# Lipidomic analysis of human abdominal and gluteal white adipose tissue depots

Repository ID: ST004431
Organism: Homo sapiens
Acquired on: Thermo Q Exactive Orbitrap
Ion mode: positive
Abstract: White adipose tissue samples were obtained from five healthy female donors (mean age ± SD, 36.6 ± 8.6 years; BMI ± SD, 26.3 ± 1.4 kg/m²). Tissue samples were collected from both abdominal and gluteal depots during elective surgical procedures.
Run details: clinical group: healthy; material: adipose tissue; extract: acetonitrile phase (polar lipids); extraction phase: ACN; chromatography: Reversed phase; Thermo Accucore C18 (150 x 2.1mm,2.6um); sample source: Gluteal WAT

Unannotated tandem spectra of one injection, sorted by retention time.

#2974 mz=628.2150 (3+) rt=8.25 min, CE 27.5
• m/z 417.1273; intensity 26
• m/z 361.0265; intensity 37
• m/z 359.0289; intensity 22
• m/z 357.0677; intensity 100
• m/z 356.0706; intensity 47
• m/z 355.2849; intensity 23
• m/z 355.0705; intensity 76
• m/z 313.2744; intensity 41
• m/z 301.0592; intensity 26
• m/z 299.0628; intensity 33
• m/z 287.0067; intensity 18
• m/z 285.0100; intensity 26
• m/z 223.0643; intensity 37
• m/z 133.0863; intensity 18

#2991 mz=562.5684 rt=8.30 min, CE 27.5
• m/z 562.5682; intensity 100
• m/z 314.2301; intensity 1
• m/z 310.3114; intensity 4
• m/z 309.3271; intensity 7
• m/z 300.8968; intensity 6
• m/z 290.8672; intensity 6
• m/z 282.2798; intensity 10
• m/z 281.2957; intensity 35
• m/z 253.2643; intensity 12
• m/z 232.9081; intensity 11
• m/z 222.8796; intensity 5
• m/z 164.9210; intensity 5
• m/z 96.9633; intensity 8
• m/z 50.0531; intensity 2

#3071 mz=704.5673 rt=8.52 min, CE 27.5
• m/z 185.0771; intensity 4
• m/z 184.0738; intensity 100
• m/z 86.0971; intensity 5

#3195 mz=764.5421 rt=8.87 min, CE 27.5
• m/z 592.5311; intensity 3
• m/z 570.5488; intensity 10
• m/z 195.0033; intensity 100
• m/z 184.0737; intensity 31
• m/z 176.9924; intensity 3

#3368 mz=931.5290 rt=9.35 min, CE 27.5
• m/z 931.5300; intensity 16
• m/z 485.2051; intensity 4
• m/z 305.0014; intensity 6
• m/z 286.9908; intensity 100
• m/z 268.9802; intensity 3

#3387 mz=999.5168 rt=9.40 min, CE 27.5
• m/z 931.5297; intensity 42
• m/z 485.2047; intensity 3
• m/z 308.9729; intensity 4
• m/z 305.0014; intensity 6
• m/z 286.9908; intensity 100

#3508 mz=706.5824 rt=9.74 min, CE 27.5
• m/z 184.0737; intensity 100
• m/z 86.0971; intensity 5

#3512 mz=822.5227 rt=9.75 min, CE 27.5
• m/z 754.5368; intensity 22
• m/z 695.4633; intensity 31
• m/z 571.4708; intensity 75
• m/z 549.4888; intensity 36
• m/z 439.2230; intensity 4
• m/z 207.0397; intensity 4
• m/z 184.0737; intensity 6
• m/z 164.9542; intensity 4
• m/z 162.9559; intensity 7
• m/z 146.9820; intensity 100
• m/z 95.0861; intensity 4
• m/z 86.0971; intensity 37
• m/z 81.0705; intensity 3
• m/z 57.0708; intensity 3

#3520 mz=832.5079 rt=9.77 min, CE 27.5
• m/z 745.4768; intensity 100
• m/z 649.5089; intensity 27
• m/z 648.5051; intensity 6
• m/z 465.2364; intensity 13
• m/z 461.2049; intensity 31
• m/z 184.0737; intensity 89
• m/z 146.9820; intensity 28
• m/z 142.9483; intensity 9
• m/z 124.9379; intensity 6
• m/z 86.0971; intensity 17

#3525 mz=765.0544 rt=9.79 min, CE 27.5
• m/z 666.4843; intensity 8
• m/z 623.5045; intensity 4
• m/z 621.4867; intensity 13
• m/z 542.4921; intensity 20
• m/z 184.0738; intensity 100
• m/z 146.9821; intensity 19
• m/z 95.0862; intensity 4
• m/z 86.0971; intensity 22
• m/z 81.0706; intensity 3
• m/z 67.0551; intensity 3
• m/z 57.0708; intensity 3

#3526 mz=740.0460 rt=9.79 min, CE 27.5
• m/z 185.0771; intensity 11
• m/z 184.0737; intensity 100
• m/z 86.0971; intensity 7

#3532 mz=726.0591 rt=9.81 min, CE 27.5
• m/z 667.4879; intensity 7
• m/z 666.4846; intensity 24
• m/z 543.4954; intensity 21
• m/z 542.4924; intensity 100
• m/z 502.4993; intensity 4
• m/z 146.9821; intensity 35
• m/z 86.0971; intensity 36

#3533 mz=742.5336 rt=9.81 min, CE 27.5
• m/z 186.0781; intensity 4
• m/z 185.0772; intensity 9
• m/z 184.0738; intensity 100
• m/z 162.9561; intensity 10
• m/z 86.0971; intensity 11

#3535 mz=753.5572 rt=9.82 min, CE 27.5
• m/z 667.4897; intensity 4
• m/z 666.4852; intensity 11
• m/z 598.4905; intensity 4
• m/z 597.4864; intensity 11
• m/z 575.5057; intensity 5
• m/z 543.4954; intensity 11
• m/z 542.4921; intensity 30
• m/z 185.0771; intensity 10
• m/z 184.0738; intensity 100
• m/z 146.9821; intensity 44
• m/z 96.9630; intensity 5
• m/z 95.0861; intensity 3
• m/z 86.0972; intensity 27

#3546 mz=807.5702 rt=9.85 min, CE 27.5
• m/z 748.4967; intensity 7
• m/z 624.5034; intensity 49
• m/z 623.4970; intensity 10
• m/z 622.4899; intensity 4
• m/z 602.5232; intensity 14
• m/z 207.0396; intensity 6
• m/z 185.0772; intensity 12
• m/z 184.0738; intensity 100
• m/z 147.9854; intensity 6
• m/z 146.9821; intensity 96
• m/z 95.0862; intensity 4
• m/z 87.1005; intensity 6
• m/z 86.0971; intensity 38
• m/z 81.0706; intensity 4

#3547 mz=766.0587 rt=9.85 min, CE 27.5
• m/z 622.4900; intensity 3
• m/z 621.4866; intensity 3
• m/z 543.4954; intensity 5
• m/z 542.4920; intensity 7
• m/z 184.0738; intensity 100
• m/z 146.9821; intensity 13
• m/z 86.0972; intensity 14

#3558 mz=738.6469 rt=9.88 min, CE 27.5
• m/z 184.0736; intensity 100
• m/z 86.0971; intensity 5

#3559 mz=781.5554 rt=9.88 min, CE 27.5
• m/z 722.4826; intensity 7
• m/z 598.4899; intensity 36
• m/z 597.4863; intensity 6
• m/z 576.5079; intensity 19
• m/z 207.0396; intensity 7
• m/z 185.0770; intensity 3
• m/z 184.0737; intensity 37
• m/z 147.9853; intensity 5
• m/z 146.9820; intensity 100
• m/z 95.0861; intensity 4
• m/z 87.1004; intensity 4
• m/z 86.0971; intensity 33
• m/z 83.0862; intensity 3
• m/z 81.0706; intensity 4

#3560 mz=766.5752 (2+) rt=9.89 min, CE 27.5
• m/z 184.0737; intensity 100
• m/z 146.9820; intensity 4

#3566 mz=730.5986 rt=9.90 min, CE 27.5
• m/z 185.0771; intensity 12
• m/z 184.0737; intensity 100
• m/z 86.0971; intensity 6

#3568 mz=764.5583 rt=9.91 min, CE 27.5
• m/z 184.0737; intensity 100
• m/z 146.9821; intensity 7
• m/z 86.0971; intensity 10

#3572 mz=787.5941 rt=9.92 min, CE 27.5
• m/z 186.0780; intensity 23
• m/z 185.0772; intensity 32
• m/z 184.0737; intensity 100
• m/z 86.0971; intensity 9

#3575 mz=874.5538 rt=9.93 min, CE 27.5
• m/z 806.5673; intensity 20
• m/z 747.4939; intensity 32
• m/z 623.5016; intensity 89
• m/z 601.5198; intensity 24
• m/z 465.2387; intensity 4
• m/z 207.0395; intensity 5
• m/z 146.9820; intensity 100
• m/z 86.0971; intensity 35
• m/z 81.0706; intensity 4

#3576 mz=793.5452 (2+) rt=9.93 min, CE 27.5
• m/z 806.5677; intensity 4
• m/z 780.5519; intensity 4
• m/z 747.4936; intensity 5
• m/z 725.5579; intensity 36
• m/z 721.4791; intensity 6
• m/z 666.4846; intensity 100
• m/z 623.5016; intensity 13
• m/z 621.4862; intensity 4
• m/z 598.4898; intensity 4
• m/z 597.4862; intensity 14
• m/z 542.4921; intensity 93
• m/z 185.0771; intensity 10
• m/z 184.0737; intensity 67
• m/z 146.9821; intensity 35

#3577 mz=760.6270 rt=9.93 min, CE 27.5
• m/z 577.5637; intensity 3
• m/z 186.0779; intensity 9
• m/z 185.0771; intensity 24
• m/z 184.0737; intensity 100
• m/z 86.0971; intensity 7

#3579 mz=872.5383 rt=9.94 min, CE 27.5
• m/z 804.5526; intensity 13
• m/z 745.4791; intensity 25
• m/z 621.4864; intensity 100
• m/z 599.5049; intensity 10
• m/z 313.2740; intensity 7
• m/z 146.9820; intensity 44
• m/z 86.0971; intensity 27
• m/z 69.0541; intensity 4

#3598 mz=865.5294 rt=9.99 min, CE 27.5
• m/z 780.5527; intensity 22
• m/z 721.4789; intensity 34
• m/z 624.5052; intensity 8
• m/z 597.4866; intensity 81
• m/z 575.5045; intensity 25
• m/z 465.2383; intensity 4
• m/z 207.0397; intensity 4
• m/z 162.9560; intensity 5
• m/z 146.9821; intensity 100
• m/z 95.0862; intensity 3
• m/z 86.0971; intensity 38
• m/z 81.0706; intensity 3

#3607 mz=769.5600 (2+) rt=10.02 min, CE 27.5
• m/z 780.5526; intensity 4
• m/z 721.4783; intensity 5
• m/z 598.4897; intensity 5
• m/z 597.4863; intensity 11
• m/z 575.5044; intensity 4
• m/z 185.0770; intensity 7
• m/z 184.0737; intensity 100
• m/z 146.9820; intensity 13

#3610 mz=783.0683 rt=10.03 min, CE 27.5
• m/z 184.0736; intensity 100
• m/z 146.9819; intensity 7
• m/z 86.0970; intensity 10

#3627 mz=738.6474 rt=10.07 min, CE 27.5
• m/z 184.0738; intensity 100
• m/z 86.0972; intensity 5

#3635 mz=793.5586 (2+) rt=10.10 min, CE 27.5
• m/z 806.5674; intensity 16
• m/z 780.5525; intensity 20
• m/z 747.4944; intensity 24
• m/z 725.5580; intensity 17
• m/z 721.4790; intensity 25
• m/z 666.4846; intensity 41
• m/z 623.5020; intensity 60
• m/z 601.5202; intensity 15
• m/z 597.4865; intensity 61
• m/z 575.5044; intensity 18
• m/z 542.4921; intensity 36
• m/z 185.0772; intensity 13
• m/z 184.0738; intensity 78
• m/z 146.9821; intensity 100

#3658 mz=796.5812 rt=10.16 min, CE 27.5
• m/z 737.4535; intensity 3
• m/z 184.0737; intensity 100
• m/z 162.9560; intensity 24
• m/z 86.0971; intensity 17

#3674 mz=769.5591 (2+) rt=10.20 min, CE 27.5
• m/z 721.4791; intensity 4
• m/z 710.4839; intensity 3
• m/z 597.4866; intensity 7
• m/z 586.4933; intensity 8
• m/z 185.0772; intensity 10
• m/z 184.0738; intensity 100
• m/z 146.9821; intensity 12

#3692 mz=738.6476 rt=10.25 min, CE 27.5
• m/z 184.0738; intensity 100
• m/z 164.0086; intensity 5
• m/z 120.9665; intensity 3
• m/z 86.0971; intensity 5

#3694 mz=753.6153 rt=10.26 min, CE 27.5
• m/z 184.0737; intensity 100
• m/z 86.0971; intensity 5

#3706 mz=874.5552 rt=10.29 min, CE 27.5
• m/z 806.5674; intensity 17
• m/z 747.4943; intensity 30
• m/z 623.5019; intensity 94
• m/z 601.5201; intensity 25
• m/z 207.0396; intensity 4
• m/z 146.9821; intensity 100
• m/z 96.9627; intensity 3
• m/z 95.0861; intensity 4
• m/z 86.0971; intensity 36
• m/z 81.0706; intensity 4

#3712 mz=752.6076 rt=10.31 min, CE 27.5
• m/z 184.0737; intensity 100
• m/z 86.0971; intensity 6

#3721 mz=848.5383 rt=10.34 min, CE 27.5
• m/z 780.5523; intensity 22
• m/z 721.4789; intensity 31
• m/z 597.4863; intensity 86
• m/z 575.5043; intensity 32
• m/z 207.0396; intensity 4
• m/z 184.0739; intensity 4
• m/z 162.9560; intensity 4
• m/z 146.9820; intensity 100
• m/z 95.0862; intensity 4
• m/z 86.0971; intensity 37

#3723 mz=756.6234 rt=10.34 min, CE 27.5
• m/z 186.0779; intensity 17
• m/z 185.0771; intensity 25
• m/z 184.0737; intensity 100
• m/z 86.0971; intensity 6

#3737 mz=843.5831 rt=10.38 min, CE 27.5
• m/z 775.5963; intensity 24
• m/z 716.5227; intensity 35
• m/z 592.5304; intensity 79
• m/z 570.5483; intensity 30
• m/z 474.2982; intensity 4
• m/z 207.0397; intensity 5
• m/z 184.0737; intensity 3
• m/z 146.9820; intensity 100
• m/z 86.0971; intensity 31

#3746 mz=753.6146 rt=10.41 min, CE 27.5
• m/z 184.0737; intensity 100
• m/z 86.0971; intensity 5

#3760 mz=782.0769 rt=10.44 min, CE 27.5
• m/z 598.4901; intensity 9
• m/z 576.5079; intensity 4
• m/z 184.0737; intensity 100
• m/z 146.9821; intensity 29
• m/z 86.0971; intensity 15

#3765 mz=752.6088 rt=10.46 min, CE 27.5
• m/z 184.0737; intensity 100
• m/z 86.0971; intensity 5

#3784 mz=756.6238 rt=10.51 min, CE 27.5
• m/z 186.0780; intensity 17
• m/z 185.0771; intensity 24
• m/z 184.0737; intensity 100
• m/z 86.0971; intensity 6

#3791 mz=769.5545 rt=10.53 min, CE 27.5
• m/z 186.0779; intensity 3
• m/z 185.0770; intensity 16
• m/z 184.0737; intensity 100
• m/z 146.9820; intensity 3
• m/z 86.0971; intensity 7

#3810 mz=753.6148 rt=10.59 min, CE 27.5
• m/z 184.0737; intensity 100
• m/z 86.0971; intensity 5

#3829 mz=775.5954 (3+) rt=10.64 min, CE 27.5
• m/z 775.5963; intensity 39
• m/z 716.5227; intensity 54
• m/z 592.5303; intensity 100
• m/z 570.5483; intensity 36
• m/z 474.2982; intensity 4
• m/z 359.0290; intensity 3
• m/z 356.0708; intensity 6
• m/z 355.0704; intensity 8
• m/z 184.0737; intensity 6

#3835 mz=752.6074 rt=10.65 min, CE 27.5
• m/z 362.2777; intensity 3
• m/z 184.0738; intensity 100
• m/z 95.0862; intensity 4
• m/z 86.0971; intensity 5
• m/z 81.0706; intensity 4
• m/z 67.0550; intensity 4

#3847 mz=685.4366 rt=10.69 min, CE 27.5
• m/z 685.5601; intensity 1
• m/z 685.4372; intensity 100
• m/z 685.3395; intensity 1
• m/z 685.3143; intensity 1

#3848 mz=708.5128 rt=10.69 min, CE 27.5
• m/z 667.4497; intensity 5
• m/z 663.4547; intensity 6
• m/z 611.3871; intensity 10
• m/z 607.3922; intensity 33
• m/z 555.3245; intensity 10
• m/z 551.3299; intensity 74
• m/z 495.2671; intensity 100
• m/z 439.2041; intensity 16
• m/z 55.0295; intensity 6

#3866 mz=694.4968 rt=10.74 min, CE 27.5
• m/z 667.4495; intensity 6
• m/z 663.4553; intensity 8
• m/z 611.3871; intensity 12
• m/z 607.3923; intensity 37
• m/z 555.3245; intensity 11
• m/z 551.3298; intensity 77
• m/z 495.2670; intensity 100
• m/z 439.2041; intensity 16
• m/z 185.0771; intensity 4
• m/z 184.0737; intensity 11
• m/z 55.0295; intensity 5

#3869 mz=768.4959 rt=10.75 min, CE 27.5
• m/z 184.0736; intensity 100
• m/z 86.0971; intensity 6

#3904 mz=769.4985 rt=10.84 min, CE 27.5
• m/z 185.0770; intensity 13
• m/z 184.0736; intensity 100
• m/z 86.0971; intensity 6

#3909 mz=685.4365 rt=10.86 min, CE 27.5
• m/z 685.4372; intensity 100
• m/z 96.9645; intensity 1

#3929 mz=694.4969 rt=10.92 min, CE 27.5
• m/z 667.4496; intensity 7
• m/z 663.4542; intensity 8
• m/z 611.3869; intensity 11
• m/z 607.3922; intensity 29
• m/z 555.3243; intensity 10
• m/z 551.3295; intensity 70
• m/z 495.2668; intensity 100
• m/z 439.2044; intensity 15
• m/z 184.0737; intensity 11
• m/z 96.9634; intensity 4
• m/z 55.0293; intensity 6

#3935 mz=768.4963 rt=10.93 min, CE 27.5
• m/z 184.0735; intensity 100
• m/z 86.0971; intensity 6

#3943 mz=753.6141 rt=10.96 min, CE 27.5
• m/z 184.0736; intensity 100
• m/z 86.0971; intensity 5

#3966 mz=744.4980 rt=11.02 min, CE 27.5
• m/z 184.0735; intensity 100
• m/z 86.0970; intensity 6

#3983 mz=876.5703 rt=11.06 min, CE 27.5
• m/z 808.5838; intensity 20
• m/z 749.5105; intensity 29
• m/z 625.5179; intensity 74
• m/z 603.5358; intensity 30
• m/z 577.5203; intensity 4
• m/z 467.2547; intensity 5
• m/z 265.2533; intensity 4
• m/z 207.0399; intensity 5
• m/z 146.9821; intensity 100
• m/z 95.0862; intensity 3
• m/z 86.0971; intensity 31

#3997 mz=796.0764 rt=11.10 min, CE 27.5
• m/z 625.5177; intensity 6
• m/z 599.5018; intensity 5
• m/z 185.0770; intensity 10
• m/z 184.0737; intensity 100
• m/z 146.9820; intensity 35
• m/z 86.0971; intensity 18
